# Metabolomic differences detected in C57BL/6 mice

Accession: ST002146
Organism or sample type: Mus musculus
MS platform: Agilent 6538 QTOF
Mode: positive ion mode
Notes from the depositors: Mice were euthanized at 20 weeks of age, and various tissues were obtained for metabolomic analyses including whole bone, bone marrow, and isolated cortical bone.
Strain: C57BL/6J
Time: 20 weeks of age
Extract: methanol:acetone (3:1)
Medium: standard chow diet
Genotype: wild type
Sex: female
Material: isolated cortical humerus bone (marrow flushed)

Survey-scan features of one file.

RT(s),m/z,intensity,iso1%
105,142.119,2.9e3,-
105,898.599,2.5e3,-
105,433.193,1.8e3,-
107,435.215,9.5e3,24
107,504.297,4.5e3,35
107,317.153,2.2e3,-
107,400.341,1.6e3,-
108,458.287,4.6e3,-
108,161.132,3.1e3,-
108,184.977,2.7e3,-
108,142.979,2.0e3,-
108,200.236,1.5e3,-
108,831.487,1.5e3,-
108,818.611,1.3e3,-
109,905.511,8.7e3,53
109,581.354,7.7e3,-
109,226.100,7.6e3,-
109,810.551,5.7e3,48
109,305.154,4.2e3,-
111,937.463,3.8e3,62
111,431.262,2.1e3,-
111,162.992,2.0e3,-
111,465.260,1.4e3,-
112,668.583,6.4e3,47
112,186.109,4.1e3,-
112,548.321,4.0e3,47
112,142.082,2.8e3,-
112,157.136,2.5e3,-
112,738.588,2.0e3,-
112,611.280,1.3e3,-
114,670.599,1.0e4,-
114,824.682,4.3e3,-
114,839.577,3.4e3,-
114,628.485,3.1e3,-
114,561.494,2.6e3,-
114,369.419,1.6e3,-
114,656.516,1.4e3,-
115,560.497,8.0e3,42
115,588.529,4.4e3,-
115,412.237,4.1e3,53
115,538.511,3.0e3,-
115,233.093,2.4e3,-
115,252.020,2.2e3,-
115,243.079,1.7e3,-
115,646.600,1.5e3,-
115,548.533,1.4e3,-
115,645.336,1.4e3,-
115,521.506,1.3e3,-
116,836.583,6.6e3,55
116,175.021,4.8e3,-
116,200.123,4.8e3,-
116,332.972,2.9e3,-
116,795.532,2.8e3,-
116,383.031,2.1e3,-
116,259.108,1.8e3,-
116,857.513,1.8e3,-
116,309.012,1.8e3,-
116,926.630,1.8e3,-
116,144.099,1.4e3,-
118,133.084,1.0e4,-
118,240.149,9.7e3,-
118,429.163,8.9e3,-
118,479.241,8.3e3,-
118,864.614,8.2e3,55
118,430.259,7.5e3,-
118,112.072,6.8e3,-
118,329.043,6.4e3,-
118,576.351,4.2e3,-
118,177.107,3.8e3,-
118,648.618,2.6e3,-
118,377.024,2.5e3,-
118,830.635,2.4e3,-
118,303.135,2.2e3,-
118,212.972,1.7e3,-
118,307.059,1.7e3,-
118,505.008,1.7e3,-
118,566.541,1.5e3,-
118,453.157,1.5e3,-
118,873.545,1.5e3,-
119,820.592,1.0e4,-
119,832.651,6.4e3,53
119,473.193,5.9e3,-
119,392.999,5.6e3,-
119,277.100,5.3e3,-
119,806.635,5.3e3,48
119,371.011,5.2e3,-
119,275.141,4.6e3,-
119,474.283,4.2e3,-
119,182.113,4.2e3,-
119,460.979,3.5e3,-
119,502.315,3.1e3,-
119,463.049,2.5e3,-
119,839.559,2.5e3,-
119,318.908,1.9e3,-
119,551.346,1.9e3,-
119,353.112,1.7e3,-
119,267.050,1.7e3,-
119,822.606,1.6e3,-
120,414.981,8.6e3,-
120,834.669,6.4e3,55
